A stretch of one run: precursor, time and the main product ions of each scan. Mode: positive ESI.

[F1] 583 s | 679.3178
283.267   5
337.105   47
338.105   13
365.136   100
366.139   25
367.143   7
440.213   3

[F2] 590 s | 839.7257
115.112   86
117.093   53
173.154   100
175.133   43
185.130   49
226.953   84
229.148   53
231.191   55
252.156   43
312.256   43
337.107   45
347.278   45
366.154   43
748.766   45
769.769   53
837.196   53
837.636   96
837.742   45

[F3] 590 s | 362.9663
105.034   25
106.036   8
126.878   7
151.100   8
158.965   20
160.976   8
163.076   100
164.080   54
217.192   8
226.951   6
228.953   8
243.101   20
344.155   8

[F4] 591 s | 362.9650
91.054   12
105.035   32
106.035   12
141.112   13
158.961   29
163.077   100
164.079   35
165.082   11
174.938   27
226.951   20
243.103   25
361.203   12

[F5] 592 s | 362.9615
105.033   29
106.037   12
129.989   9
134.996   11
151.100   10
153.025   11
158.960   12
163.076   100
164.078   42
165.093   9
177.848   11
226.953   25
243.095   19
309.207   9
361.247   10

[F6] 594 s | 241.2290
95.088   41
104.955   43
105.030   34
123.115   100
135.079   40
156.897   36
160.960   34
163.073   36
182.993   43
198.939   29
207.051   34
219.053   40
219.942   36
225.903   40
231.090   43
234.957   34
239.159   38

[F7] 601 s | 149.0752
88.863   7
93.949   7
96.970   7
97.975   5
105.043   47
105.977   9
109.970   7
126.985   8
128.963   10
130.025   8
130.978   13
132.014   9
139.020   7
141.973   9
147.056   8
149.075   100

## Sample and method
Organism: Homo sapiens
MS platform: maXis
Run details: material: skin swab
Data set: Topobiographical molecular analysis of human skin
